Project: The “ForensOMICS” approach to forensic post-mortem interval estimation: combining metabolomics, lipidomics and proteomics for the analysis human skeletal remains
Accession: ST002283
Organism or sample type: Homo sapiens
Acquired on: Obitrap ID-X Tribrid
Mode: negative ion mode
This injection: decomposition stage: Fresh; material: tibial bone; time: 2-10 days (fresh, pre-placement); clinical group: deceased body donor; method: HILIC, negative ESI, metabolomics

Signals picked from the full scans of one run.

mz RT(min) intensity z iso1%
949.509 5.44 4.1e4 1 47
689.498 5.45 5.9e4 - -
763.495 5.45 5.7e4 - -
813.535 5.46 2.1e5 1 45
878.602 5.46 4.6e4 - -
765.548 5.46 3.9e4 1 58
713.502 5.47 1.6e5 - -
688.484 5.47 5.2e4 - -
782.583 5.49 6.5e4 - -
819.633 5.49 5.1e4 1 62
605.476 5.49 3.9e4 - -
479.372 5.50 1.2e5 1 33
835.531 5.50 5.8e4 1 68
709.524 5.50 5.3e4 1 41
819.559 5.50 5.1e4 1 58
727.534 5.50 4.1e4 - -
751.534 5.51 6.6e4 1 41
903.616 5.51 5.3e4 1 85
446.375 5.52 6.9e4 1 27
767.474 5.52 4.0e4 - -
614.498 5.52 3.9e4 - -
839.585 5.53 6.9e4 - -
421.279 5.54 4.4e4 - -
975.673 5.55 2.1e5 1 70
773.531 5.55 2.0e5 1 46
965.646 5.55 5.6e4 - -
467.445 5.55 4.9e4 - -
900.644 5.55 4.7e4 1 41
1079.719 5.55 4.2e4 1 58
684.338 5.55 4.0e4 - -
1018.682 5.56 8.8e4 - -
992.666 5.56 7.7e4 - -
794.493 5.56 4.2e4 - -
793.490 5.58 8.0e4 - -
582.878 5.58 6.1e4 - -
671.484 5.58 5.3e4 1 42
991.665 5.60 8.1e4 - -
828.590 5.60 5.8e4 - -
849.643 5.60 3.9e4 - -
753.549 5.61 1.9e5 1 47
599.466 5.61 7.3e4 - -
721.523 5.61 6.4e4 1 55
785.555 5.61 6.2e4 - -
923.641 5.61 5.8e4 - -
600.470 5.61 4.9e4 - -
925.655 5.62 6.1e4 - -
715.514 5.62 5.2e4 - -
641.453 5.62 4.5e4 - -
526.446 5.63 1.0e5 1 50
777.549 5.63 6.5e4 - -
513.333 5.63 4.7e4 - -
827.587 5.64 1.1e5 - -
735.539 5.64 6.5e4 - -
516.417 5.64 4.1e4 - -
668.472 5.65 9.5e4 - -
811.591 5.65 7.9e4 - -
779.565 5.67 2.2e5 - -
445.258 5.67 1.5e5 - -
899.636 5.67 5.8e4 - -
631.492 5.68 4.1e4 - -
853.601 5.69 1.4e5 1 61
769.580 5.69 5.2e4 - -
757.581 5.69 4.2e4 - -
794.583 5.70 4.6e4 - -
833.573 5.71 4.9e4 - -
829.616 5.71 4.0e4 - -
721.548 5.72 2.3e5 1 39
694.488 5.72 1.0e5 - -
683.507 5.72 4.5e4 - -
667.469 5.73 8.3e4 - -
793.580 5.73 6.5e4 - -
943.664 5.73 5.2e4 - -
791.475 5.73 4.2e4 1 65
795.596 5.75 2.0e5 1 46
703.513 5.76 1.7e5 1 44
552.461 5.76 1.6e5 1 51
409.309 5.76 8.2e4 1 42
542.433 5.77 5.5e4 - -
569.451 5.77 5.5e4 - -
940.714 5.78 6.4e4 - -
723.539 5.78 5.0e4 - -
924.644 5.78 4.8e4 - -
841.615 5.79 1.9e5 1 63
922.667 5.79 4.3e4 - -
666.439 5.79 4.2e4 - -
789.546 5.79 4.1e4 - -
781.579 5.80 1.7e5 1 56
819.596 5.80 1.0e5 1 63
791.564 5.80 4.1e4 - -
780.568 5.81 1.1e5 - -
850.641 5.81 6.8e4 - -
406.269 5.81 5.5e4 - -
985.691 5.82 1.1e5 1 76
865.600 5.82 7.8e4 - -
803.565 5.82 6.5e4 1 75
726.385 5.82 6.3e4 - -
835.532 5.82 6.3e4 1 62
834.653 5.82 5.2e4 - -
1044.699 5.82 3.9e4 - -
927.668 5.83 5.0e4 - -
845.576 5.84 6.4e4 - -
1063.725 5.84 5.3e4 - -
676.391 5.84 5.1e4 - -
812.594 5.84 4.3e4 - -
805.580 5.85 2.3e5 - -
897.626 5.87 1.1e5 1 69
833.649 5.87 8.5e4 - -
885.547 5.88 2.2e5 1 57
652.485 5.88 5.2e4 - -
574.284 5.88 4.1e4 - -
806.584 5.90 1.3e5 - -
939.709 5.90 1.1e5 - -
697.408 5.90 4.9e4 1 58
641.453 5.90 4.7e4 1 51
957.663 5.90 4.5e4 - -
773.555 5.90 4.3e4 - -
1079.713 5.90 3.9e4 - -
643.441 5.91 2.3e5 1 44
855.616 5.91 2.2e5 1 58
651.482 5.91 1.3e5 - -
869.522 5.91 9.2e4 1 55
668.472 5.91 8.4e4 - -
893.631 5.91 5.4e4 - -
937.510 5.91 5.0e4 1 52
969.680 5.92 1.7e5 1 66
673.513 5.93 9.7e4 - -
645.484 5.93 9.5e4 1 44
725.555 5.93 6.9e4 1 37
738.558 5.93 4.4e4 - -
785.485 5.93 4.1e4 - -
691.509 5.93 4.0e4 - -
663.478 5.93 4.0e4 - -
745.548 5.95 1.2e5 1 45
662.483 5.95 3.9e4 - -
1013.706 5.96 1.8e5 1 66
639.482 5.96 1.6e5 1 31
729.529 5.96 1.6e5 1 60
739.571 5.96 1.4e5 1 54
694.488 5.96 1.4e5 1 41
831.597 5.96 1.2e5 1 65
1039.724 5.96 1.2e5 1 86
667.469 5.96 8.8e4 - -
872.607 5.96 5.5e4 - -
957.707 5.96 4.6e4 - -
827.602 5.96 3.9e4 - -
753.584 5.97 1.0e5 1 43
1091.719 5.97 6.8e4 - -
669.469 5.97 4.7e4 - -
559.345 5.99 1.5e5 - -
747.563 5.99 5.4e4 1 49
791.475 5.99 5.1e4 - -
1066.705 5.99 4.4e4 - -
895.648 6.00 5.9e4 - -
783.597 6.00 5.6e4 - -
795.506 6.00 4.9e4 - -
881.632 6.01 1.6e5 1 54
600.300 6.02 8.3e4 1 48
857.616 6.02 7.9e4 1 47
845.611 6.03 7.6e4 - -
879.617 6.04 1.4e5 1 72
775.570 6.04 1.2e5 - -
611.466 6.04 9.8e4 1 41
691.535 6.04 9.0e4 1 56
1075.723 6.04 7.5e4 - -
861.643 6.04 7.0e4 - -
1049.706 6.04 6.6e4 - -
606.322 6.04 4.6e4 - -
759.565 6.04 7.7e4 1 47
913.619 6.07 4.6e4 - -
861.547 6.07 4.0e4 - -
809.611 6.08 2.1e5 1 49
369.157 6.08 1.4e5 - -
416.282 6.08 1.1e5 - -
667.512 6.08 1.1e5 1 39
831.548 6.08 1.0e5 1 43
675.388 6.08 9.5e4 - -
615.494 6.08 6.0e4 - -
747.539 6.08 5.7e4 1 43
926.659 6.08 4.8e4 - -
846.614 6.08 4.7e4 - -
1050.710 6.08 4.3e4 - -
598.503 6.08 2.2e5 1 32
921.664 6.08 1.7e5 1 57
588.474 6.08 8.2e4 - -
712.480 6.08 6.0e4 - -
776.574 6.08 5.4e4 - -
1092.723 6.08 4.9e4 - -
788.575 6.08 4.3e4 - -
823.627 6.09 2.1e5 1 50
801.586 6.10 7.9e4 - -
826.610 6.10 7.0e4 - -
922.612 6.10 5.7e4 - -
1065.700 6.10 4.9e4 - -
1019.699 6.11 2.2e5 1 72
859.588 6.11 7.7e4 1 64
906.635 6.11 7.6e4 - -
1033.712 6.11 6.7e4 - -
1136.652 6.11 6.5e4 - -
1076.727 6.11 5.1e4 1 92
1031.700 6.11 5.1e4 - -
